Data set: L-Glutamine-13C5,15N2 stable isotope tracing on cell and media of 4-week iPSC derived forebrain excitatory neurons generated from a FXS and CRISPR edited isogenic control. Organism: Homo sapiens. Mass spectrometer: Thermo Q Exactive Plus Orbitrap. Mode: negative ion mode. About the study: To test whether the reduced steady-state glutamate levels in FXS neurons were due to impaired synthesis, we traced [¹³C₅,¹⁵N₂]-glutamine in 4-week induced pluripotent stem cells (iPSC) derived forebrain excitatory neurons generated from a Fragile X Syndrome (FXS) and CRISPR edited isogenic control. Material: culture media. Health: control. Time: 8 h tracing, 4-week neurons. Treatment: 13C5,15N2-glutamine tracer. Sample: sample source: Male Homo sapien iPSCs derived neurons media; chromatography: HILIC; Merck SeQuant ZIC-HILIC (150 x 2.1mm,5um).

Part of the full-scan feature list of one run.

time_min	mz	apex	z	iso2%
15.57	96.032	1.8e5	-	-
15.57	153.041	1.7e5	-	-
15.57	151.014	1.5e5	-	-
15.60	72.992	4.1e5	-	-
15.60	122.054	2.4e5	-	-
15.60	151.025	1.9e5	-	-
15.60	131.024	1.7e5	-	-
15.60	103.029	1.6e5	-	-
15.60	122.966	1.4e5	-	-
15.60	120.027	1.4e5	-	-
15.60	110.071	1.3e5	-	-
15.62	94.040	5.1e5	-	-
15.62	244.906	9.1e4	-	-
15.62	340.153	8.9e4	-	-
15.65	252.100	3.1e5	-	-
15.65	131.060	2.5e5	-	-
15.65	174.049	1.6e5	-	-
15.65	284.116	1.2e5	-	-
15.65	320.127	1.1e5	-	-
15.65	251.079	1.1e5	-	-
15.65	351.133	1.1e5	-	-
15.67	153.066	4.1e5	-	-
15.67	106.043	2.8e5	-	-
15.67	196.072	2.7e5	-	-
15.67	83.012	1.4e5	-	-
15.67	240.871	1.2e5	-	-
15.69	121.029	5.7e5	-	-
15.69	185.154	1.8e5	-	-
15.69	255.064	1.1e5	-	-
15.69	290.116	9.8e4	-	-
15.72	261.074	9.0e4	-	-
15.74	160.070	3.2e5	-	-
15.74	179.045	1.8e5	-	-
15.74	265.095	1.2e5	-	-
15.74	326.137	1.1e5	-	-
15.76	84.019	5.9e5	-	-
15.76	165.041	5.8e5	-	-
15.76	109.003	5.6e5	-	-
15.76	186.041	3.9e5	-	-
15.76	106.043	2.5e5	-	-
15.76	122.054	2.4e5	-	-
15.76	99.055	2.3e5	-	-
15.76	93.027	2.1e5	-	-
15.76	189.089	1.9e5	-	-
15.76	199.098	1.8e5	-	-
15.76	106.016	1.8e5	-	-
15.76	301.106	1.8e5	-	-
15.76	242.079	1.8e5	-	-
15.76	83.032	1.8e5	-	-
15.76	203.076	1.8e5	-	-
15.76	249.099	1.7e5	-	-
15.76	254.080	1.7e5	-	-
15.76	181.061	1.6e5	-	-
15.76	231.052	1.6e5	-	-
15.76	84.044	1.6e5	-	-
15.76	339.132	1.6e5	-	-
15.76	175.098	1.5e5	-	-
15.76	217.092	1.4e5	-	-
15.76	310.143	1.2e5	-	-
15.76	226.092	1.2e5	-	-
15.76	278.090	1.1e5	-	-
15.79	246.930	1.4e5	-	-
15.79	225.062	1.0e5	-	-
15.79	273.075	9.1e4	-	-
15.79	237.063	9.0e4	-	-
15.81	330.132	7.8e4	-	-
15.81	230.088	7.4e4	-	-
15.81	365.148	7.3e4	-	-
15.84	245.079	3.0e5	-	-
15.84	214.109	2.3e5	-	-
15.84	274.095	2.2e5	-	-
15.84	173.057	2.0e5	-	-
15.84	83.012	1.6e5	-	-
15.84	295.106	1.6e5	-	-
15.84	313.106	1.2e5	-	-
15.84	240.053	1.2e5	-	-
15.86	202.062	2.9e5	-	-
15.86	188.065	2.8e5	-	-
15.86	235.083	2.7e5	-	-
15.86	169.061	2.3e5	-	-
15.86	283.132	2.0e5	-	-
15.86	151.014	1.5e5	-	-
15.86	286.095	1.4e5	-	-
15.86	311.127	1.3e5	-	-
15.86	274.131	1.1e5	-	-
15.88	187.081	2.4e5	-	-
15.88	74.992	1.5e5	-	-
15.88	295.132	1.0e5	-	-
15.88	222.100	1.0e5	-	-
15.91	147.055	7.2e5	-	-
15.91	115.029	6.8e5	-	-
15.91	73.016	6.6e5	-	-
15.91	239.105	4.8e5	-	-
15.91	218.104	4.8e5	-	-
15.91	267.100	4.6e5	1	-
15.91	108.044	4.3e5	-	-
15.91	221.068	4.0e5	-	-
15.91	256.084	4.0e5	-	-
15.91	285.111	3.9e5	-	-
15.91	165.066	3.7e5	-	-
15.91	239.069	3.6e5	-	-
15.91	282.111	3.5e5	-	-
15.91	251.105	3.5e5	-	-
15.91	216.052	3.4e5	-	-
15.91	197.046	3.1e5	-	-
15.91	185.057	3.0e5	-	-
15.91	136.039	2.8e5	-	-
15.91	270.100	2.7e5	-	-
15.91	224.058	2.6e5	-	-
15.91	244.120	2.6e5	-	-
15.91	226.109	2.5e5	-	-
15.91	249.089	2.5e5	-	-
15.91	226.084	2.3e5	-	-
15.91	296.127	2.3e5	-	-
15.91	227.094	2.2e5	-	-
15.91	162.049	2.2e5	-	-
15.91	256.120	2.1e5	-	-
15.91	245.116	2.1e5	-	-
15.91	261.111	2.0e5	-	-
15.91	254.116	2.0e5	-	-
15.91	112.014	1.9e5	-	-
15.91	160.014	1.9e5	-	-
15.91	254.069	1.9e5	-	-
15.91	245.104	1.8e5	-	-
15.91	268.084	1.7e5	-	-
15.91	287.127	1.7e5	-	-
15.91	276.110	1.7e5	-	-
15.91	176.093	1.7e5	-	-
15.91	224.068	1.6e5	-	-
15.91	324.122	1.5e5	-	-
15.91	286.106	1.5e5	-	-
15.91	265.121	1.5e5	-	-
15.91	251.069	1.4e5	-	-
15.91	245.068	1.4e5	-	-
15.91	233.079	1.4e5	-	-
15.91	232.120	1.4e5	-	-
15.93	79.029	6.8e5	-	-
15.93	76.987	6.5e5	-	-
15.93	116.034	3.4e5	-	-
15.93	72.008	2.8e5	-	-
15.93	208.072	2.8e5	-	-
15.93	108.027	2.5e5	-	-
15.93	126.066	2.2e5	-	-
15.93	160.087	1.8e5	-	-
15.93	258.111	9.5e4	-	-
15.96	244.084	6.6e5	1	-
15.96	240.089	6.4e5	-	-
15.96	230.068	6.3e5	1	6
15.96	155.045	5.5e5	-	-
15.96	242.105	5.5e5	-	-
15.96	121.028	5.3e5	-	-
15.96	174.041	5.1e5	-	-
15.96	253.084	5.0e5	1	-
15.96	136.014	5.0e5	-	-
15.96	223.074	4.7e5	-	-
15.96	188.093	4.5e5	-	-
15.96	258.100	4.4e5	-	-
15.96	259.095	4.3e5	-	-
15.96	209.068	4.2e5	-	-
15.96	234.099	4.1e5	-	-
15.96	145.040	4.1e5	-	-
15.96	181.072	4.0e5	-	-
15.96	188.082	3.5e5	-	-
15.96	231.100	3.5e5	-	-
15.96	257.079	3.4e5	-	-
15.96	254.105	3.2e5	-	-
15.96	195.088	3.1e5	-	-
15.96	273.111	3.1e5	-	-
15.96	187.098	2.9e5	-	-
15.96	238.084	2.7e5	-	-
15.96	264.101	2.7e5	-	-
15.96	269.080	2.6e5	-	-
15.96	248.079	2.6e5	-	-
15.96	203.068	2.6e5	-	-
15.96	279.100	2.4e5	-	-
15.96	228.052	2.4e5	-	-
15.96	266.116	2.3e5	-	-
15.96	199.098	2.3e5	-	-
15.96	240.100	2.2e5	-	-
15.96	235.074	2.2e5	-	-
15.96	247.095	2.1e5	-	-
15.96	234.063	2.1e5	-	-
15.96	247.084	2.1e5	-	-
15.96	236.079	2.0e5	-	-
15.96	297.111	1.9e5	-	-
15.96	229.109	1.9e5	-	-
15.96	241.121	1.9e5	-	-
15.96	236.094	1.9e5	-	-
15.96	272.079	1.8e5	-	-
15.96	271.132	1.8e5	-	-
15.96	300.122	1.7e5	-	-
15.96	165.049	1.6e5	-	-
15.96	310.106	1.6e5	-	-
15.96	231.063	1.6e5	-	-
15.96	299.126	1.5e5	-	-
15.96	227.057	1.5e5	-	-
15.96	238.110	1.5e5	-	-
15.96	225.053	1.4e5	-	-
15.96	241.073	1.4e5	-	-
15.98	189.041	7.0e5	-	-
